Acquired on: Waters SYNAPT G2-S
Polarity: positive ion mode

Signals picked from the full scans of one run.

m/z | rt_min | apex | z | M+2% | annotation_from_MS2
170.093 | 0.63 | 8.6e4 | 1 | - |
164.930 | 0.63 | 5.2e4 | - | - |
109.076 | 0.63 | 8.9e3 | - | - |
126.103 | 0.63 | 7.8e3 | - | - |
136.932 | 0.63 | 4.3e3 | - | - |
241.129 | 0.63 | 3.8e3 | - | - |
161.980 | 0.63 | 2.3e3 | - | - |
144.102 | 0.71 | 1.0e5 | - | - |
212.103 | 0.71 | 2.3e4 | - | - |
164.921 | 0.71 | 6.4e3 | - | - |
110.072 | 0.71 | 2.4e3 | - | - |
217.155 | 0.77 | 4.4e4 | - | - |
100.076 | 0.77 | 1.6e4 | - | - |
154.050 | 0.77 | 4.0e3 | - | - |
126.055 | 0.77 | 3.4e3 | - | - |
152.071 | 0.77 | 3.2e3 | - | - |
156.078 | 0.77 | 2.9e3 | - | - |
286.091 | 0.77 | 2.8e3 | - | - |
390.137 | 0.77 | 2.4e3 | - | - |
204.123 | 0.85 | 4.3e4 | 1 | - |
211.071 | 0.85 | 4.1e4 | 1 | - |
236.998 | 0.85 | 2.0e4 | - | - |
142.087 | 0.85 | 9.4e3 | - | - |
124.076 | 0.85 | 4.9e3 | - | - |
252.972 | 0.85 | 4.7e3 | - | - |
145.050 | 0.85 | 4.0e3 | - | - |
226.069 | 0.85 | 2.9e3 | - | - |
156.065 | 0.85 | 2.2e3 | - | - |
229.155 | 0.91 | 1.2e5 | 1 | - |
215.016 | 0.91 | 7.6e4 | 1 | 2 |
166.073 | 0.91 | 4.9e4 | 1 | - |
152.032 | 0.91 | 6.1e3 | - | - |
137.046 | 0.91 | 6.0e3 | - | - |
276.144 | 0.91 | 5.6e3 | - | - |
290.134 | 0.91 | 5.1e3 | - | - |
201.956 | 0.91 | 4.4e3 | - | - |
132.987 | 0.91 | 4.1e3 | - | - |
149.046 | 0.91 | 3.5e3 | - | - |
112.040 | 0.91 | 3.4e3 | - | - |
242.045 | 0.91 | 3.3e3 | - | - |
226.119 | 0.91 | 2.6e3 | - | - |
124.051 | 0.91 | 2.5e3 | - | - |
367.149 | 0.99 | 3.7e4 | 1 | - |
220.119 | 0.99 | 1.3e4 | 1 | - | C10H14N5O+
262.128 | 0.99 | 9.7e3 | 1 | - |
340.102 | 0.99 | 8.4e3 | 1 | - |
184.058 | 0.99 | 6.7e3 | - | - |
182.080 | 0.99 | 5.2e3 | - | - |
240.096 | 0.99 | 4.1e3 | - | - |
389.131 | 0.99 | 4.1e3 | - | - |
418.131 | 0.99 | 4.0e3 | 1 | - |
182.067 | 0.99 | 3.9e3 | - | - |
123.044 | 0.99 | 3.6e3 | - | - |
215.139 | 0.99 | 3.5e3 | - | - |
130.050 | 0.99 | 3.4e3 | - | - |
164.071 | 0.99 | 2.4e3 | - | - |
150.055 | 0.99 | 2.2e3 | - | - |
167.056 | 1.04 | 1.0e5 | 1 | 2 |
160.108 | 1.04 | 2.5e4 | - | - |
344.058 | 1.04 | 2.1e4 | - | - |
110.035 | 1.04 | 1.1e4 | - | - |
122.097 | 1.04 | 9.2e3 | - | - |
136.076 | 1.04 | 7.7e3 | - | - |
248.149 | 1.04 | 6.4e3 | - | - |
116.107 | 1.04 | 4.9e3 | - | - |
262.038 | 1.04 | 4.2e3 | - | - |
180.102 | 1.04 | 3.3e3 | - | - |
306.002 | 1.04 | 3.2e3 | - | - |
212.053 | 1.04 | 2.8e3 | - | - |
204.064 | 1.04 | 2.3e3 | - | - |
383.094 | 1.04 | 2.2e3 | - | - |
224.053 | 1.04 | 2.2e3 | - | - |
241.155 | 1.10 | 1.9e4 | 1 | - |
290.159 | 1.10 | 1.7e4 | 1 | - |
325.053 | 1.10 | 1.1e4 | - | - |
300.107 | 1.10 | 8.9e3 | - | - |
127.039 | 1.10 | 5.3e3 | - | - |
284.019 | 1.10 | 4.9e3 | - | - |
240.085 | 1.10 | 3.6e3 | - | - |
194.080 | 1.10 | 3.2e3 | - | - |
353.084 | 1.10 | 3.2e3 | - | - |
149.022 | 1.10 | 3.1e3 | - | - |
222.074 | 1.10 | 3.0e3 | - | - |
303.069 | 1.10 | 2.6e3 | - | - |
199.022 | 1.10 | 2.3e3 | - | - |
172.097 | 1.10 | 2.3e3 | - | - |
247.129 | 1.18 | 8.6e3 | - | - |
367.063 | 1.18 | 5.1e3 | - | - |
118.087 | 1.18 | 5.0e3 | - | - |
198.074 | 1.18 | 3.5e3 | - | - |
268.970 | 1.18 | 3.5e3 | - | - |
231.084 | 1.18 | 3.5e3 | - | - |
121.065 | 1.18 | 2.7e3 | - | - |
185.067 | 1.18 | 2.5e3 | - | - |
230.102 | 1.18 | 2.5e3 | - | - |
112.051 | 1.18 | 2.3e3 | - | - |
218.081 | 1.24 | 7.4e3 | - | - |
326.086 | 1.24 | 3.5e3 | - | - |
156.139 | 1.24 | 3.5e3 | - | - |
245.160 | 1.24 | 3.5e3 | - | - |
169.134 | 1.24 | 3.1e3 | - | - |
210.075 | 1.24 | 2.5e3 | - | - |
384.187 | 1.24 | 2.3e3 | - | - |
164.107 | 1.24 | 2.2e3 | - | - |
174.124 | 1.32 | 7.7e4 | 1 | - |
136.040 | 1.32 | 2.1e4 | - | - |
175.048 | 1.32 | 6.9e3 | - | - |
199.108 | 1.32 | 3.6e3 | - | - |
153.066 | 1.38 | 1.7e5 | 1 | - |
173.079 | 1.38 | 3.4e4 | - | - |
343.063 | 1.38 | 3.3e4 | 1 | - |
276.144 | 1.38 | 2.8e4 | - | - |
341.047 | 1.38 | 5.7e3 | - | - |
129.055 | 1.38 | 5.6e3 | - | - |
365.045 | 1.38 | 5.3e3 | - | - |
167.032 | 1.38 | 3.9e3 | - | - |
237.018 | 1.38 | 3.1e3 | - | - |
143.034 | 1.38 | 2.9e3 | - | - |
357.103 | 1.38 | 2.7e3 | - | - |
182.067 | 1.46 | 2.0e4 | - | - |
166.050 | 1.46 | 1.9e4 | - | - |
203.082 | 1.46 | 1.8e4 | 1 | - |
218.139 | 1.46 | 1.6e4 | - | - |
260.149 | 1.46 | 1.2e4 | - | - |
239.100 | 1.46 | 9.0e3 | - | - |
168.063 | 1.46 | 8.9e3 | - | - |
221.092 | 1.46 | 8.9e3 | - | - |
175.087 | 1.46 | 8.4e3 | - | - |
148.040 | 1.46 | 6.1e3 | - | - |
125.024 | 1.46 | 5.2e3 | - | - |
130.066 | 1.46 | 5.2e3 | - | - |
157.076 | 1.46 | 4.3e3 | - | - |
158.060 | 1.46 | 3.9e3 | - | - |
145.050 | 1.46 | 3.4e3 | - | - |
180.981 | 1.46 | 3.3e3 | - | - |
187.058 | 1.46 | 2.5e3 | - | - |
159.065 | 1.46 | 2.4e3 | - | - |
257.114 | 1.51 | 1.4e4 | - | - |
256.118 | 1.51 | 1.3e4 | - | - |
136.062 | 1.51 | 6.7e3 | - | - |
183.051 | 1.57 | 5.5e4 | - | - |
286.128 | 1.57 | 1.1e4 | - | - |
311.073 | 1.57 | 8.6e3 | - | - |
155.055 | 1.57 | 8.3e3 | - | - |
267.003 | 1.57 | 3.8e3 | - | - |
220.998 | 1.57 | 2.5e3 | - | - |
140.070 | 1.57 | 2.2e3 | - | - |
262.165 | 1.65 | 1.8e4 | - | - |
150.092 | 1.65 | 7.8e3 | - | - |
178.123 | 1.65 | 5.2e3 | - | - |
180.102 | 1.65 | 4.6e3 | - | - |
183.075 | 1.65 | 2.4e3 | - | - |
167.057 | 1.71 | 3.8e5 | - | - |
290.159 | 1.71 | 9.8e4 | 1 | - |
249.084 | 1.71 | 1.7e4 | - | - |
227.103 | 1.71 | 1.6e4 | - | - |
247.108 | 1.71 | 1.5e4 | - | - |
206.043 | 1.71 | 9.7e3 | - | - |
334.185 | 1.71 | 9.1e3 | - | - |
230.081 | 1.71 | 7.4e3 | - | - |
223.106 | 1.71 | 6.1e3 | - | - |
116.071 | 1.71 | 5.3e3 | - | - |
206.081 | 1.71 | 5.3e3 | - | - |
201.074 | 1.71 | 5.0e3 | - | - |
209.093 | 1.71 | 4.0e3 | - | - |
240.085 | 1.71 | 3.9e3 | - | - |
242.100 | 1.79 | 2.4e5 | - | - |
327.068 | 1.79 | 1.2e5 | - | - |
120.081 | 1.79 | 2.6e4 | - | - | C8H10N+
184.097 | 1.79 | 2.4e4 | - | - |
197.067 | 1.79 | 2.1e4 | - | - |
129.055 | 1.79 | 1.5e4 | - | - |
182.079 | 1.79 | 1.3e4 | - | - |
221.092 | 1.79 | 1.2e4 | - | - |
169.097 | 1.79 | 1.0e4 | - | - |
136.062 | 1.79 | 9.9e3 | - | - |
181.096 | 1.79 | 9.8e3 | - | - |
175.086 | 1.79 | 8.8e3 | - | - |
164.107 | 1.79 | 8.6e3 | - | - |
224.090 | 1.79 | 6.6e3 | - | - |
269.149 | 1.79 | 6.2e3 | - | - |
135.044 | 1.79 | 5.4e3 | - | - |
220.060 | 1.79 | 4.7e3 | - | - |
138.091 | 1.79 | 4.1e3 | - | - |
126.055 | 1.79 | 3.7e3 | - | - |
182.118 | 1.79 | 3.5e3 | - | - |
204.065 | 1.79 | 3.5e3 | - | - |
163.087 | 1.79 | 3.5e3 | - | - |
213.074 | 1.79 | 3.4e3 | - | - |
253.068 | 1.79 | 3.4e3 | - | - |
408.127 | 1.79 | 3.4e3 | - | - |
174.091 | 1.85 | 7.1e4 | - | - |
302.196 | 1.85 | 3.8e4 | - | - |
132.045 | 1.85 | 2.6e4 | - | - |
173.081 | 1.85 | 2.4e4 | - | - |
171.064 | 1.85 | 1.5e4 | - | - |
303.094 | 1.85 | 1.0e4 | - | - |
217.104 | 1.85 | 1.0e4 | - | - |
279.134 | 1.85 | 9.2e3 | - | - |
369.080 | 1.85 | 8.0e3 | - | - |
199.021 | 1.85 | 8.0e3 | - | - |
192.102 | 1.85 | 7.8e3 | - | - |
153.054 | 1.85 | 7.7e3 | - | - |
229.118 | 1.85 | 7.6e3 | - | - |
237.123 | 1.85 | 7.4e3 | - | - |
367.099 | 1.85 | 6.7e3 | - | - |
240.122 | 1.85 | 6.7e3 | - | - |
196.096 | 1.85 | 6.4e3 | - | - |
222.075 | 1.85 | 6.1e3 | - | - |
224.128 | 1.85 | 5.9e3 | - | - |
238.107 | 1.85 | 5.8e3 | - | - |
194.117 | 1.85 | 5.2e3 | - | - |
269.111 | 1.85 | 4.9e3 | - | - |
107.049 | 1.85 | 4.8e3 | - | - |
178.086 | 1.85 | 4.7e3 | - | - |
218.081 | 1.85 | 4.6e3 | - | - |
126.092 | 1.85 | 4.2e3 | - | - |
206.118 | 1.85 | 3.9e3 | - | - |
222.112 | 1.85 | 3.2e3 | - | - |
234.075 | 1.85 | 2.9e3 | - | - |
413.105 | 1.85 | 2.7e3 | - | - |
204.102 | 1.85 | 2.6e3 | - | - |
159.030 | 1.85 | 2.6e3 | - | - |
122.025 | 1.85 | 2.5e3 | - | - |
415.121 | 1.85 | 2.5e3 | - | - |
241.118 | 1.85 | 2.4e3 | - | - |
241.068 | 1.85 | 2.2e3 | - | - |
181.072 | 1.93 | 1.6e6 | - | - |
188.071 | 1.93 | 8.1e5 | - | - |
146.060 | 1.93 | 3.6e5 | - | - |
144.081 | 1.93 | 1.3e5 | - | - |
118.066 | 1.93 | 1.1e5 | - | - |
205.097 | 1.93 | 6.3e4 | - | - |
247.129 | 1.93 | 4.3e4 | 1 | 5 |
143.072 | 1.93 | 3.1e4 | - | - |
281.099 | 1.93 | 2.6e4 | - | - |
314.159 | 1.93 | 2.3e4 | - | - |
201.124 | 1.93 | 2.0e4 | - | - |
195.113 | 1.93 | 1.6e4 | - | - |
344.206 | 1.93 | 1.4e4 | - | - |
255.134 | 1.93 | 1.2e4 | - | - |
207.111 | 1.93 | 9.9e3 | - | - |
277.116 | 1.93 | 9.8e3 | - | - |
255.084 | 1.93 | 9.5e3 | - | - |
130.065 | 1.93 | 9.3e3 | - | - |
160.076 | 1.93 | 9.1e3 | - | - |
245.099 | 1.93 | 7.9e3 | - | - |
130.050 | 1.93 | 6.4e3 | - | - |
286.139 | 1.93 | 5.7e3 | - | - |
172.096 | 1.93 | 4.9e3 | - | - |
267.133 | 1.93 | 4.8e3 | - | - |
151.087 | 1.93 | 3.7e3 | - | - |
383.094 | 1.93 | 3.5e3 | - | - |
299.109 | 1.93 | 3.3e3 | - | - |
141.056 | 1.93 | 3.3e3 | - | - |
244.096 | 1.93 | 3.1e3 | - | - |
286.072 | 1.93 | 2.8e3 | - | - |
264.086 | 1.93 | 2.6e3 | - | - |
199.095 | 1.93 | 2.5e3 | - | - |
250.107 | 1.93 | 2.4e3 | - | - |
154.086 | 1.93 | 2.4e3 | - | - |
282.132 | 1.93 | 2.3e3 | - | - |
266.102 | 1.93 | 2.2e3 | - | - |
211.058 | 1.99 | 1.6e5 | - | - |
316.175 | 1.99 | 8.2e4 | - | - |
151.039 | 1.99 | 6.2e4 | - | - |
162.055 | 1.99 | 5.4e4 | - | - |
319.135 | 1.99 | 4.0e4 | - | - |
235.108 | 1.99 | 1.7e4 | - | - |
253.116 | 1.99 | 1.3e4 | - | - |
190.086 | 1.99 | 1.2e4 | - | - |
166.086 | 1.99 | 1.2e4 | - | - |
212.090 | 1.99 | 1.1e4 | - | - |
567.130 | 1.99 | 8.1e3 | - | - |
423.088 | 1.99 | 8.1e3 | - | - |
241.104 | 1.99 | 7.6e3 | - | - |
176.071 | 1.99 | 7.0e3 | - | - |
262.108 | 1.99 | 5.7e3 | - | - |
352.102 | 1.99 | 5.3e3 | - | - |
163.039 | 1.99 | 5.0e3 | - | - |
210.112 | 1.99 | 5.0e3 | - | - |
202.086 | 1.99 | 4.8e3 | - | - |
325.126 | 1.99 | 4.7e3 | - | - |
245.081 | 1.99 | 4.6e3 | - | - |
213.123 | 1.99 | 3.9e3 | - | - |
252.085 | 1.99 | 3.7e3 | - | - |
251.139 | 1.99 | 3.6e3 | - | - |
252.123 | 1.99 | 3.1e3 | - | - |
453.098 | 1.99 | 2.9e3 | - | - |
279.095 | 1.99 | 2.9e3 | - | - |
369.115 | 1.99 | 2.9e3 | - | - |
267.082 | 1.99 | 2.7e3 | - | - |
422.142 | 1.99 | 2.6e3 | - | - |
280.117 | 1.99 | 2.6e3 | - | - |
246.075 | 1.99 | 2.5e3 | - | - |
427.120 | 1.99 | 2.5e3 | - | - |
257.099 | 1.99 | 2.4e3 | - | - |
181.048 | 1.99 | 2.4e3 | - | - |
234.112 | 1.99 | 2.3e3 | - | - |
411.125 | 1.99 | 2.3e3 | - | - |
395.094 | 2.05 | 7.5e4 | 1 | - |
309.141 | 2.05 | 3.6e4 | - | - |
346.222 | 2.05 | 1.4e4 | - | - |
197.129 | 2.05 | 1.3e4 | - | - |
185.081 | 2.05 | 9.2e3 | - | - |
194.081 | 2.05 | 8.2e3 | - | - |
425.141 | 2.05 | 7.3e3 | 1 | - |
209.128 | 2.05 | 7.3e3 | - | - |
165.054 | 2.05 | 6.4e3 | - | - |
147.044 | 2.05 | 6.2e3 | - | - |
371.093 | 2.05 | 6.0e3 | - | - |
272.093 | 2.05 | 5.7e3 | - | - |
180.065 | 2.05 | 5.5e3 | - | - |
427.156 | 2.05 | 5.4e3 | - | - |
151.076 | 2.05 | 4.8e3 | - | - |
236.091 | 2.05 | 4.4e3 | - | - |
327.140 | 2.05 | 4.4e3 | - | - |
377.085 | 2.05 | 4.0e3 | - | - |
193.049 | 2.05 | 3.8e3 | - | - |
223.058 | 2.05 | 3.8e3 | - | - |
437.104 | 2.05 | 3.8e3 | - | - |
261.123 | 2.05 | 3.7e3 | - | - |
439.120 | 2.05 | 3.7e3 | - | - |
328.176 | 2.05 | 3.3e3 | - | - |
125.060 | 2.05 | 3.3e3 | - | - |
208.097 | 2.05 | 3.3e3 | - | - |
385.146 | 2.05 | 3.2e3 | - | - |
264.123 | 2.05 | 2.8e3 | - | - |
274.108 | 2.05 | 2.8e3 | - | - |
276.085 | 2.05 | 2.8e3 | - | - |
246.112 | 2.05 | 2.6e3 | - | - |
306.134 | 2.05 | 2.5e3 | - | - |
467.116 | 2.05 | 2.5e3 | - | - |
410.108 | 2.05 | 2.2e3 | - | - |
339.069 | 2.05 | 2.2e3 | - | - |
177.055 | 2.13 | 3.4e4 | 1 | - |
393.078 | 2.13 | 3.3e4 | - | - |
179.070 | 2.13 | 9.8e3 | - | - |
391.156 | 2.13 | 8.5e3 | - | - |
365.084 | 2.13 | 8.5e3 | - | - |
195.064 | 2.13 | 7.5e3 | - | - |
409.109 | 2.13 | 7.4e3 | - | - |
237.074 | 2.13 | 6.3e3 | - | - |
232.096 | 2.13 | 5.9e3 | - | - |
381.078 | 2.13 | 5.3e3 | - | - |
149.059 | 2.13 | 5.2e3 | - | - |
192.065 | 2.13 | 3.8e3 | - | - |
379.099 | 2.13 | 3.8e3 | - | - |
227.139 | 2.13 | 3.4e3 | - | - |
254.101 | 2.13 | 3.4e3 | - | - |
403.157 | 2.13 | 3.3e3 | - | - |
211.107 | 2.13 | 3.2e3 | - | - |
251.089 | 2.13 | 2.6e3 | - | - |
233.080 | 2.13 | 2.3e3 | - | - |
443.152 | 2.13 | 2.2e3 | - | - |
399.126 | 2.19 | 5.8e4 | - | - |
219.063 | 2.19 | 2.4e4 | - | - |
207.065 | 2.19 | 2.2e4 | - | - |
423.125 | 2.19 | 1.3e4 | 1 | - |
137.060 | 2.19 | 1.3e4 | - | - |
263.139 | 2.19 | 1.2e4 | - | - |
351.067 | 2.19 | 1.1e4 | - | - |
263.102 | 2.19 | 1.1e4 | - | - |
401.140 | 2.19 | 1.0e4 | - | - |
276.125 | 2.19 | 9.4e3 | - | - |
229.104 | 2.19 | 9.1e3 | - | - |
203.081 | 2.19 | 8.9e3 | - | - |
225.074 | 2.19 | 8.4e3 | - | - |
134.060 | 2.19 | 6.6e3 | - | - |
235.058 | 2.19 | 5.1e3 | - | - |
181.086 | 2.19 | 4.9e3 | - | - |
311.146 | 2.19 | 4.8e3 | - | - |
407.094 | 2.19 | 4.6e3 | - | - |
549.120 | 2.19 | 4.2e3 | - | - |
313.125 | 2.19 | 4.1e3 | - | - |
253.106 | 2.19 | 4.0e3 | - | - |
163.075 | 2.19 | 3.8e3 | - | - |
425.104 | 2.19 | 3.7e3 | - | - |
359.132 | 2.19 | 3.6e3 | - | - |
227.089 | 2.19 | 3.5e3 | - | - |
271.115 | 2.19 | 3.1e3 | - | - |
309.131 | 2.19 | 3.1e3 | - | - |
135.081 | 2.19 | 3.1e3 | - | - |
451.120 | 2.19 | 3.0e3 | - | - |
249.074 | 2.19 | 3.0e3 | - | - |
121.065 | 2.19 | 2.2e3 | - | - |
130.050 | 2.27 | 1.2e6 | - | - |
248.091 | 2.27 | 2.2e5 | - | - |
136.076 | 2.27 | 1.6e5 | - | - |
118.066 | 2.27 | 1.6e5 | - | - |
129.066 | 2.27 | 1.5e5 | - | - |
247.108 | 2.27 | 1.3e5 | - | - |
147.077 | 2.27 | 8.5e4 | - | - |
219.113 | 2.27 | 3.7e4 | - | - |
220.097 | 2.27 | 2.6e4 | - | - |
284.092 | 2.27 | 1.2e4 | - | - |
145.029 | 2.27 | 1.0e4 | - | - |
164.071 | 2.27 | 1.0e4 | - | - |
123.045 | 2.27 | 9.0e3 | - | - |
152.071 | 2.27 | 8.5e3 | - | - |
